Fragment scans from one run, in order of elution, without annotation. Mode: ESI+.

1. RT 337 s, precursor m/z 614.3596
strong (>30%): 180.1086 534.4080 474.3793 456.3656 612.3782
medium (5-30%): 468.2711 612.3209 168.1101 614.3534 487.2471 121.0672 474.2459 291.1825 299.2478 470.2916 330.1767 275.1926 490.2497

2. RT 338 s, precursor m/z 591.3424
strong (>30%): 470.2853 345.1954 255.1961 344.1870 299.1873
medium (5-30%): 343.1787 300.1922 591.3420 468.2674 256.1978 469.2776 166.0935 422.2613
weak (<5%): 180.1095 423.2695 126.0969 303.1817 471.2859

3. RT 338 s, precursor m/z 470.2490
strong (>30%): 345.1588
medium (5-30%): 346.1617 180.1082 347.1665
weak (<5%): 317.1627 327.1451 166.0576 181.1093 303.1841 266.1284 168.1092 138.0604

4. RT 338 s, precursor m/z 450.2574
strong (>30%): 325.1683 327.1475 430.3477 429.3344 326.1703
medium (5-30%): 431.3510 110.0757 328.1506 156.0816 450.2563 180.1087 128.0760 273.2321 309.1332 406.3243 250.1198 164.0773
weak (<5%): 251.1271

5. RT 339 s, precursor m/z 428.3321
strong (>30%): 428.3295 128.0764 168.1097
medium (5-30%): 173.1397 107.0903 180.1077 136.1192 147.1188 412.3155 408.3061 201.1309 145.1003 261.1498 161.1402 273.2299 426.2826 171.1221 217.1078

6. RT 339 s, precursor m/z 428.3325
strong (>30%): 428.3301 180.1082 273.2297 145.1045 131.0890 255.2211 162.0983 188.0772 134.1004 410.3135 155.0890 161.1407 168.1073 147.0852 119.0903 95.0883 105.0734 149.0646

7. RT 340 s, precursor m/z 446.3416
strong (>30%): 428.3319 430.3459 429.3352
medium (5-30%): 128.0754 273.2324 161.1369 431.3506 325.1668 271.2136 255.2198 156.1092
weak (<5%): 168.1102 180.1081 140.1133 136.0685 192.1103 100.0801 130.0670

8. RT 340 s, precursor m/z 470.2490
strong (>30%): 180.1082 345.1573
medium (5-30%): 346.1592 168.1068 347.1714 150.0964 303.1738 161.0975 168.0688 162.0967 138.0604 145.1045 148.1151 293.1960 181.1109 467.3343 171.1247 181.0523

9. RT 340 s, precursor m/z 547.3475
strong (>30%): 180.1075 422.2599 298.1776 547.3479
medium (5-30%): 423.2616 254.1494 297.1701 272.1603 168.1075 299.1872 239.1019 194.1219 137.0686 528.3642 136.0799 255.1535 271.1534 434.2909

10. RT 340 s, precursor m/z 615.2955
strong (>30%): 180.1079
medium (5-30%): 168.1066 181.1108 293.1979 126.0963 315.1768 613.3645 273.1676 288.0718 210.0860 304.1845 138.0966 299.1399 137.0716 291.1833 166.0953 492.2588 428.2735

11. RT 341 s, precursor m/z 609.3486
strong (>30%): 180.1075 303.1804 317.1584
medium (5-30%): 304.1819 318.1645 299.1852 301.1617 315.1436 181.1102 484.2624 124.0806
weak (<5%): 302.1695 482.2404 126.0942 464.2340 182.0882 300.1911 609.3486

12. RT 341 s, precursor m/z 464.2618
strong (>30%): 464.2606 444.3263
medium (5-30%): 180.1091 446.2504 445.3279 273.2305 431.2745 161.1363 145.1058 255.2186 347.1773 447.2537 210.0656 293.1251 418.2504 172.1037 341.1620 448.2465

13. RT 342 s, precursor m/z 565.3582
strong (>30%): 315.1804 422.2558 441.2763 423.2644 547.3441
medium (5-30%): 316.1831 180.1063 440.2676 412.2768 424.2659 255.1584 548.3463 287.1864 442.2825 299.1830 413.2751 563.3719 300.1919

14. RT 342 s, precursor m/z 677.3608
strong (>30%): 180.1080 182.1232 307.2097 345.1538 518.2650 324.1190
medium (5-30%): 335.1717 303.1782 273.1660 510.2418 329.1920 126.0975 228.0964 293.1927 353.1842 181.1144 166.0889 617.3467

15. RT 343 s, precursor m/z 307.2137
strong (>30%): 182.1245 122.1016
medium (5-30%): 247.1894 164.1122 183.1269 123.1052 126.0961
weak (<5%): 136.1170 108.0844 248.1921 107.0771 105.0740 165.0974 109.0929

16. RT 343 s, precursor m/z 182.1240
strong (>30%): 122.1008
medium (5-30%): 182.1257 107.0740 121.0893 110.1057 120.0843 108.0841 109.0938 149.9996 97.9765 137.0342 156.9983 100.9377 180.0650 118.9470 136.1089 137.1180 180.1133

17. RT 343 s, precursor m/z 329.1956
strong (>30%): 329.1946
medium (5-30%): 148.0781 182.1248 220.0728 238.0858 206.1270 153.0680 222.0723 248.0939 221.0729 122.1001 138.0913 136.1175 147.0828 166.0915 234.1438 211.0834 232.1234

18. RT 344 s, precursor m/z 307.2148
strong (>30%): 182.1244 122.1014
medium (5-30%): 247.1890 164.1123 183.1269 123.1050 126.0956 136.1165
weak (<5%): 108.0845 105.0737 109.0921 119.0901 107.0773 110.1002 248.1911 165.1128

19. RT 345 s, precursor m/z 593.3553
strong (>30%): 300.1936 299.1863 470.2817
medium (5-30%): 345.1924 425.2819 593.3555 301.1962 468.2651 471.2848 426.2851 285.1693 346.1964 469.2697
weak (<5%): 344.1836 166.0922 424.2737 180.1067

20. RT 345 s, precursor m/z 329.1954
strong (>30%): 329.1945
medium (5-30%): 148.0801 182.1249 131.0895 298.1895 166.0898 133.1038 148.1199 240.0739 195.1174 176.0385 250.1486 147.1187 211.1592 168.0915 204.1076 180.1084 167.1522

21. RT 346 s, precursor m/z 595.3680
strong (>30%): 470.2796 300.1918 345.1920 595.3688 299.1845 471.2821
medium (5-30%): 593.3533 346.1944 301.1940 425.2800 344.1824 468.2637 166.0900 285.1680 180.1068 472.2863 426.2823 126.0940

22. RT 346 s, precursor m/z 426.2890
strong (>30%): 301.1999 426.2882
medium (5-30%): 302.2040 126.0943 300.1892 272.1605 180.1079 150.0952 303.1821 122.0997
weak (<5%): 408.2983 134.1006 182.1255 114.0682 178.0880 230.1478 166.0913 137.0628

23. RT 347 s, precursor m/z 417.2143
strong (>30%): 232.1024 295.1519 166.0923 168.1057
medium (5-30%): 292.1229 290.1050 180.1084 220.1060 126.0953 133.0718 233.1067 282.1541 146.0623 339.1796 317.1466 343.1872 172.0739 294.1401

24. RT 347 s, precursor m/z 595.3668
strong (>30%): 470.2802 345.1909 595.3676 471.2824 300.1916
medium (5-30%): 299.1837 346.1935 180.1072 166.0904 593.3494 344.1819 425.2825 472.2841 468.2585 301.1944
weak (<5%): 343.1759 126.0960 469.2696

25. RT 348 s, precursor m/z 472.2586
strong (>30%): 180.1068 347.1695 287.1476 472.2600 412.2359
medium (5-30%): 330.1449 181.1075 269.1353 329.1569 345.1554 288.1469 348.1738 168.1085 328.1631 126.0954 302.1456 178.0889 310.1511

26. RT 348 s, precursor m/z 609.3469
strong (>30%): 180.1069 303.1792
medium (5-30%): 181.1109 317.1574 304.1829 124.0789 347.1696
weak (<5%): 318.1554 484.2626 482.2473 358.1968 182.1179 305.1917 168.1066 287.1462 307.2138 319.1740 182.0861

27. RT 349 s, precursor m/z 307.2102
strong (>30%): 182.1225 122.1001
medium (5-30%): 247.1880 164.1112 180.1064 183.1247 138.0950 123.1042 126.0945 108.0837 136.0791 165.0983 164.0750 110.0995 248.1906
weak (<5%): 181.1108 105.0748 136.1161

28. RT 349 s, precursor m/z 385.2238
strong (>30%): 260.1353
medium (5-30%): 261.1384 158.1005 200.1149 180.1032
weak (<5%): 130.0687 213.1707 303.1823 201.1209 173.1387 147.1206 183.1208 126.0953 333.2343 99.0496 157.1104 227.1514 150.0978

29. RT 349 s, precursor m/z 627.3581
strong (>30%): 377.1823 502.2695 180.1061 303.1776 484.2593 378.1850 466.2473 344.1891 503.2713
medium (5-30%): 468.2640 593.3522 289.1585 166.0888 168.1054 184.1032 335.1710 469.2685 325.1578

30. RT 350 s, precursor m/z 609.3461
strong (>30%): 180.1066 303.1788
medium (5-30%): 181.1099 304.1805 317.1576 347.1691 124.0796 484.2613
weak (<5%): 319.1726 166.0886 182.0873 301.1639 138.0953 315.1460 287.1489 361.1847 358.2013 486.2707

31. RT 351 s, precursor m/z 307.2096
strong (>30%): 122.0999 182.1222
medium (5-30%): 247.1863 180.1054 164.1113 123.1026 183.1251 136.1170 126.0952 164.0771 108.0841 248.1894 107.0755
weak (<5%): 165.1164 105.0707 120.0844 119.0892 181.1123

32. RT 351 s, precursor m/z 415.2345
strong (>30%): 168.1063
medium (5-30%): 150.0954 123.0467 108.0839 169.1091 166.0886 290.1463 232.1023 133.1048 275.1816 293.1905 180.1086 145.1050 292.1214 230.1182 368.1935 119.0874 174.0973

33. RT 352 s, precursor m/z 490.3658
strong (>30%): 273.2282 255.2165 135.0839 412.3322 161.1360
medium (5-30%): 443.3262 147.0847 274.2317 413.3364 149.0997 383.3039 147.1199 395.3039 256.2226 444.3291 180.1064 185.1354 159.1207

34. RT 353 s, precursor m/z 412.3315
strong (>30%): 168.1051 137.0632 180.1059 139.0545 288.1324 125.0616 120.0815 108.0842 410.3123 126.0930 203.1427 213.1333 181.1095 166.0905 410.2878
medium (5-30%): 111.0837 147.0871 175.0730

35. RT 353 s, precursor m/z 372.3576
strong (>30%): 372.3578
medium (5-30%): 216.1988 202.2194 180.1068
weak (<5%): 370.2169 171.1245 105.0750 212.1367 370.2644 107.0886 149.0744 162.0942 150.0955 201.1593 133.0825 154.0814 124.0772 133.1047

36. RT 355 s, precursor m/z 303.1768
strong (>30%): 180.1056 164.0737 136.0788
medium (5-30%): 134.0997 179.0994 138.0926 120.0834 181.1083 182.0835 272.0954 107.0869 137.0801 244.1023 125.0643 121.0870 124.0796 125.0840 164.1034

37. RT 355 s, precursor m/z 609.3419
strong (>30%): 180.1056 303.1763
medium (5-30%): 181.1088 124.0790 304.1799
weak (<5%): 484.2571 317.1563 182.0835 287.1435 347.1650 164.0734 305.1862

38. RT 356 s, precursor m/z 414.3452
strong (>30%): 414.3456 168.1037 180.1050 232.1013
medium (5-30%): 345.1917 166.0926 107.0517 145.1043 126.0935 143.0864 289.1340 150.0895 344.1843 290.1460 112.0778 398.2204 144.0836 278.1482

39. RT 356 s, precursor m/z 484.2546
strong (>30%): 359.1677 331.1704 180.1046
medium (5-30%): 360.1672 166.0883 271.1486 152.0733 299.1457 120.0840 361.1817 168.1035 332.1706 297.1211 194.0842 124.0781 362.1296 259.1558 107.0908

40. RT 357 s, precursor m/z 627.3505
strong (>30%): 180.1058 377.1797 291.1751 329.1508 166.0885 502.2693 168.1050 275.1793 303.1758
medium (5-30%): 484.2484 150.0928 627.3588 299.1470 344.1729 466.2448 305.1951 273.1609 315.1741

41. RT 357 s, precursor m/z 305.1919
strong (>30%): 182.1201 122.0982 180.1042 164.0731
medium (5-30%): 138.0936 136.0788 247.1819 164.1113 183.1229 108.0832 126.0944 120.0837 162.0932 121.0913 181.1092 134.1012 136.1151 122.0614

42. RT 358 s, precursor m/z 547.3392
strong (>30%): 299.1808 300.1852
medium (5-30%): 423.2577 547.3409 422.2489 180.1043 424.2625
weak (<5%): 301.1891 168.1054 298.1726 297.1668 193.1160 545.3607 545.3318 126.0939

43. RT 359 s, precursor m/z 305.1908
strong (>30%): 182.1203 180.1038 122.0983 164.0732
medium (5-30%): 164.1090 247.1828 181.1091 126.0937 136.0789 121.0905 138.0911 120.0821 119.0863 162.0932 274.1111 245.1750 107.0792 123.1010

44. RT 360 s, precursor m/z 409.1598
strong (>30%): 208.0631 206.0394 220.0554 238.0672 334.0883 170.0626 294.0934 165.0129 377.1335 248.0512
medium (5-30%): 232.0562 240.0634 296.0921 260.0519 336.0885 178.0441 288.0458 379.1281

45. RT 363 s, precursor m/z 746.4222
strong (>30%): 180.1039 746.4210 621.3311 329.1521 181.1084
medium (5-30%): 305.1877 454.2428 155.0717 196.1401 622.3398 329.1950 386.2016 306.1802 470.2714 509.2268 304.1339 297.1223 235.1206

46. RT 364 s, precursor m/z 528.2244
strong (>30%): 166.0884 343.1152 403.1373 468.2017
medium (5-30%): 528.2238 180.1036 385.1282 469.2043 404.1409 344.1191 325.1047 167.0921 238.0564 148.0762 408.1815 450.1909 283.0931 126.0935

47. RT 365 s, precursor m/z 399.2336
strong (>30%): 168.1045
medium (5-30%): 107.0511 108.0829 150.0931 274.1471 293.1900 275.1788 169.1072
weak (<5%): 166.0882 233.1668 214.1249 126.0933

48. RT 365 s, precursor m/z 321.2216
strong (>30%): 136.1136 196.1350
medium (5-30%): 197.1392 261.1998 178.1216 123.1060 137.1165 194.1215 126.0947 119.0894
weak (<5%): 262.1989 121.0889 168.1051 167.0959 246.1013 122.0977 124.1157 134.0991

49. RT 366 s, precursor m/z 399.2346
strong (>30%): 168.1047
medium (5-30%): 107.0512 108.0827 150.0930 274.1474 293.1900 169.1068 275.1783
weak (<5%): 233.1672 166.0880 126.0925 214.1243

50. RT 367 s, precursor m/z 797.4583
strong (>30%): 293.1895 399.2328 168.1039
medium (5-30%): 274.1462 400.2350 294.1918 275.1780 490.3601 180.1030
weak (<5%): 169.1076 276.1853 107.0510 491.3612 150.0936 430.3392 401.2355

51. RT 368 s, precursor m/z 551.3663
strong (>30%): 426.2813 301.1949 551.3669
medium (5-30%): 427.2833 300.1858 302.1975
weak (<5%): 299.1781 428.2852 126.0928 166.0875 549.3499 180.1023

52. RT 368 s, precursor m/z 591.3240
strong (>30%): 466.2384 299.1406
medium (5-30%): 467.2402 591.3224 332.1166 470.2693 180.1027 345.1839 468.2431 450.1583 300.1465
weak (<5%): 406.2144 451.1619 468.1694 343.1270 344.1771 168.1015 333.1152

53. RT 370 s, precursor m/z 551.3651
strong (>30%): 426.2793 301.1935 551.3641 427.2814
medium (5-30%): 300.1855 302.1965 299.1779 549.3463
weak (<5%): 428.2858 425.2700 166.0876 126.0919 180.1022 424.2618 303.1957

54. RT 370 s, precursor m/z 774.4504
strong (>30%): 774.4493 357.1841 649.3657 650.3703
medium (5-30%): 482.2674 358.1873 180.1024 470.2717 345.1831 483.2733 651.3707
weak (<5%): 359.1918 471.2721 181.0997 126.0917 155.0720 772.4298 303.1740

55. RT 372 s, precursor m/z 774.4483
strong (>30%): 774.4470 357.1844 180.1037 649.3638
medium (5-30%): 650.3681 482.2690 358.1870 345.1834 483.2753 155.0699 182.1113 293.1842 651.3692 637.3242 648.3414 467.2277 468.1761 343.1728

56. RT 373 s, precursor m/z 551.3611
strong (>30%): 300.1841 426.2764 301.1909 299.1764 551.3625
medium (5-30%): 427.2791 549.3451 425.2682 302.1935 424.2621 180.1035
weak (<5%): 126.0928 227.1546 166.0876 428.2852 303.1735

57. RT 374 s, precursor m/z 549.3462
strong (>30%): 300.1843 426.2763 301.1899 299.1769 549.3461
medium (5-30%): 425.2680 427.2809 424.2623 255.1867 302.1927 180.1024
weak (<5%): 126.0915 547.3442 166.0880 285.1626 256.1877 227.1519 423.2493

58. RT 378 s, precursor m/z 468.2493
strong (>30%): 160.0757
medium (5-30%): 161.0791 130.0648 180.1003 132.0821 126.0912
weak (<5%): 162.0824 185.1350 145.0977 291.1730 131.0858 241.1926 131.0678 305.1761 108.0570 301.1506 174.0857 395.2427

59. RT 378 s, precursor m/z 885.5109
strong (>30%): 885.5114 343.1649 468.2502 760.4263 883.4978 593.3314 591.3198 466.2298
medium (5-30%): 180.1010 344.1671 761.4267 592.3214 594.3342 469.2569 633.3336 423.2496 759.4183 881.4698

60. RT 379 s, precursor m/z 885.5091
strong (>30%): 885.5118 883.4924 760.4275 593.3310 343.1649 468.2484 591.3172
medium (5-30%): 466.2349 180.1029 761.4283 758.4144 759.4221 344.1698 155.0740 590.3022 762.4341 881.4753 469.2496

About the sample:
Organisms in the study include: Homo sapiens, Rattus norvegicus
Instrument: maXis
Preparation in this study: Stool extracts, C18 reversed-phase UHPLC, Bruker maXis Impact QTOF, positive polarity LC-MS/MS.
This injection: material: stool; method: C18 RP-UHPLC, positive mode, Bruker maXis Impact
Project: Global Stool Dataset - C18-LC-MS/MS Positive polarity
